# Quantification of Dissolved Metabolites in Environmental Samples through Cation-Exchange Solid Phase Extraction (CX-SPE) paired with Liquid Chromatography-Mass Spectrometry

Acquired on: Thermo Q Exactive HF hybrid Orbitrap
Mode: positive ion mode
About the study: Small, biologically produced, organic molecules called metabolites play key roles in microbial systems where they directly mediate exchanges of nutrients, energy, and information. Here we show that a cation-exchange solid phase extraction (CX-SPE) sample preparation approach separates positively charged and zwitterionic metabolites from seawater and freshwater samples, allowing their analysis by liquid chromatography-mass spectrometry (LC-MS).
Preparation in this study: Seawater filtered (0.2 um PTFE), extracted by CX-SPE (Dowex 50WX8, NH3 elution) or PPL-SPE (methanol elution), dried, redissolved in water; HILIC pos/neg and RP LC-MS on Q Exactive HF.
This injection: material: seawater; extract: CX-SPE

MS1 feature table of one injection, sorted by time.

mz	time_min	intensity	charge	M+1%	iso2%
354.337	6.72	4.4e4	-	-	-
468.973	6.72	4.1e4	-	-	-
170.081	6.72	4.1e4	-	-	-
216.124	6.72	2.6e4	-	-	-
126.055	6.72	2.5e4	-	-	-
209.013	6.72	2.5e4	-	-	-
174.113	6.72	2.4e4	-	-	-
243.134	6.72	2.4e4	-	-	-
113.060	6.72	2.3e4	-	-	-
167.118	6.72	2.2e4	-	-	-
431.385	6.72	2.0e4	-	-	-
540.535	6.72	1.9e4	-	-	-
372.961	6.72	1.8e4	-	-	-
105.045	6.74	1.0e5	-	-	-
142.086	6.74	7.2e4	-	-	-
394.190	6.74	3.5e4	-	-	-
319.127	6.74	3.3e4	-	-	-
290.073	6.74	3.2e4	-	-	-
261.955	6.74	2.7e4	-	-	-
171.085	6.74	2.6e4	-	-	-
108.081	6.74	2.3e4	-	-	-
646.175	6.74	2.2e4	-	-	-
115.095	6.74	1.9e4	-	-	-
202.017	6.75	7.8e4	-	-	-
240.233	6.75	1.6e4	-	-	-
151.033	6.75	1.6e4	-	-	-
285.973	6.77	2.3e4	-	-	-
235.108	6.77	1.8e4	-	-	-
425.178	6.78	5.8e4	-	-	-
506.206	6.78	3.7e4	-	-	-
368.050	6.78	2.8e4	-	-	-
98.090	6.78	2.6e4	-	-	-
227.226	6.78	2.2e4	-	-	-
190.098	6.78	1.9e4	-	-	-
659.288	6.78	1.7e4	-	-	-
182.118	6.78	1.6e4	-	-	-
680.061	6.80	4.5e4	-	-	-
261.160	6.80	2.3e4	-	-	-
246.145	6.80	2.3e4	-	-	-
225.123	6.80	2.2e4	-	-	-
233.915	6.80	1.9e4	-	-	-
484.057	6.80	1.9e4	-	-	-
196.080	6.80	1.6e4	-	-	-
406.189	6.80	1.6e4	-	-	-
144.081	6.80	1.6e4	-	-	-
257.151	6.81	1.0e5	-	-	-
674.109	6.81	3.2e4	-	-	-
142.123	6.81	2.7e4	-	-	-
668.658	6.81	2.4e4	-	-	-
198.186	6.81	2.3e4	-	-	-
100.059	6.81	2.1e4	-	-	-
331.187	6.81	2.1e4	-	-	-
261.122	6.81	1.6e4	-	-	-
126.078	6.83	3.8e4	-	-	-
150.113	6.83	3.2e4	-	-	-
121.029	6.83	2.6e4	-	-	-
146.081	6.83	1.9e4	-	-	-
246.134	6.84	2.8e4	-	-	-
163.050	6.84	2.4e4	-	-	-
477.227	6.84	1.8e4	-	-	-
277.155	6.84	1.7e4	-	-	-
168.077	6.84	1.7e4	-	-	-
82.066	6.84	1.5e4	-	-	-
103.087	6.86	1.3e5	-	-	-
668.157	6.86	8.8e4	-	-	-
91.095	6.86	4.8e4	-	-	-
438.180	6.86	4.2e4	-	-	-
245.113	6.86	3.2e4	-	-	-
370.074	6.86	2.9e4	-	-	-
222.149	6.86	2.4e4	-	-	-
176.092	6.86	2.0e4	-	-	-
616.264	6.86	1.9e4	-	-	-
112.062	6.86	1.8e4	-	-	-
283.166	6.86	1.6e4	-	-	-
204.044	6.88	4.9e4	-	-	-
556.661	6.88	3.8e4	-	-	-
110.080	6.88	2.8e4	-	-	-
133.105	6.88	2.8e4	-	-	-
539.227	6.88	2.4e4	-	-	-
140.107	6.88	2.0e4	-	-	-
662.205	6.88	2.0e4	-	-	-
120.056	6.88	1.9e4	-	-	-
304.176	6.88	1.7e4	-	-	-
422.185	6.89	8.6e4	-	-	-
158.097	6.89	2.3e4	-	-	-
61.068	6.89	1.8e4	-	-	-
475.298	6.89	1.8e4	-	-	-
162.113	6.91	4.4e4	-	-	-
137.071	6.91	2.6e4	-	-	-
179.118	6.91	2.4e4	-	-	-
316.321	6.91	2.3e4	-	-	-
258.243	6.91	1.9e4	-	-	-
189.066	6.91	1.7e4	-	-	-
371.328	6.91	1.6e4	-	-	-
86.097	6.92	8.4e4	-	-	-
167.045	6.92	1.8e4	-	-	-
366.211	6.92	1.5e4	-	-	-
199.108	6.94	1.0e5	-	-	-
154.098	6.94	2.7e4	-	-	-
247.166	6.94	2.6e4	-	-	-
115.051	6.94	1.8e4	-	-	-
216.067	6.94	1.8e4	-	-	-
140.071	6.95	2.4e4	-	-	-
312.041	6.95	1.7e4	-	-	-
208.097	6.98	2.2e4	-	-	-
477.226	6.98	2.2e4	-	-	-
209.129	6.98	1.9e4	-	-	-
114.055	6.98	1.7e4	-	-	-
73.066	6.98	1.5e4	-	-	-
150.092	7.00	2.1e4	-	-	-
261.160	7.00	1.9e4	-	-	-
105.045	7.02	9.2e4	-	-	-
113.084	7.02	2.9e4	-	-	-
91.042	7.02	2.7e4	-	-	-
368.601	7.02	2.6e4	-	-	-
183.077	7.02	2.5e4	-	-	-
294.134	7.02	2.4e4	-	-	-
98.097	7.02	2.3e4	-	-	-
202.108	7.02	2.1e4	-	-	-
132.056	7.02	2.1e4	-	-	-
314.018	7.02	1.8e4	-	-	-
444.167	7.02	1.8e4	-	-	-
412.390	7.03	7.7e4	-	-	-
358.163	7.03	3.4e4	-	-	-
182.081	7.03	2.6e4	-	-	-
288.144	7.03	2.5e4	-	-	-
175.098	7.03	2.3e4	-	-	-
366.211	7.03	2.1e4	-	-	-
222.113	7.03	2.0e4	-	-	-
245.150	7.03	1.6e4	-	-	-
373.234	7.05	1.9e4	-	-	-
139.018	7.05	1.8e4	-	-	-
172.097	7.05	1.8e4	-	-	-
160.108	7.05	1.7e4	-	-	-
410.375	7.05	1.7e4	-	-	-
142.080	7.06	4.5e4	-	-	-
475.143	7.06	3.6e4	-	-	-
431.287	7.06	2.6e4	-	-	-
580.688	7.06	2.1e4	-	-	-
151.033	7.06	2.0e4	-	-	-
180.109	7.06	1.6e4	-	-	-
407.050	7.08	2.4e4	-	-	-
232.137	7.08	2.0e4	-	-	-
196.080	7.08	2.0e4	-	-	-
109.102	7.08	1.9e4	-	-	-
189.020	7.08	1.8e4	-	-	-
235.913	7.08	1.8e4	-	-	-
352.047	7.08	1.8e4	-	-	-
249.124	7.09	4.6e4	-	-	-
313.144	7.09	2.7e4	-	-	-
616.265	7.09	2.4e4	-	-	-
297.160	7.09	2.3e4	-	-	-
149.060	7.09	2.0e4	-	-	-
148.097	7.11	3.5e4	-	-	-
250.942	7.11	2.1e4	-	-	-
466.991	7.11	1.7e4	-	-	-
335.159	7.11	1.7e4	-	-	-
193.095	7.13	7.3e4	-	-	-
164.093	7.13	2.4e4	-	-	-
247.166	7.13	2.3e4	-	-	-
243.134	7.13	2.1e4	-	-	-
474.646	7.13	2.1e4	-	-	-
131.163	7.14	2.4e4	-	-	-
143.118	7.16	3.1e4	-	-	-
134.071	7.16	2.8e4	-	-	-
144.081	7.16	2.3e4	-	-	-
226.054	7.16	2.1e4	-	-	-
118.123	7.17	8.8e4	-	-	-
96.056	7.17	6.7e4	-	-	-
100.087	7.17	2.3e4	-	-	-
134.097	7.17	1.9e4	-	-	-
188.129	7.17	1.9e4	-	-	-
85.052	7.17	1.8e4	-	-	-
94.053	7.17	1.8e4	-	-	-
202.180	7.17	1.7e4	-	-	-
105.045	7.19	1.0e5	-	-	-
120.056	7.19	4.1e4	-	-	-
200.103	7.19	2.1e4	-	-	-
186.088	7.19	1.9e4	-	-	-
158.118	7.20	3.2e4	-	-	-
181.034	7.20	2.5e4	-	-	-
108.045	7.20	2.3e4	-	-	-
218.211	7.20	2.3e4	-	-	-
503.124	7.22	8.9e4	-	-	-
112.062	7.22	6.2e4	-	-	-
167.005	7.22	3.9e4	-	-	-
98.091	7.22	3.8e4	-	-	-
230.048	7.22	2.4e4	-	-	-
399.347	7.22	2.3e4	-	-	-
345.181	7.22	2.2e4	-	-	-
166.050	7.22	2.1e4	-	-	-
173.071	7.22	2.0e4	-	-	-
477.226	7.22	1.9e4	-	-	-
384.110	7.24	7.0e4	-	-	-
580.688	7.24	3.4e4	-	-	-
406.204	7.24	3.4e4	-	-	-
208.119	7.24	3.3e4	-	-	-
453.191	7.24	2.4e4	-	-	-
158.097	7.24	1.9e4	-	-	-
88.022	7.24	1.9e4	-	-	-
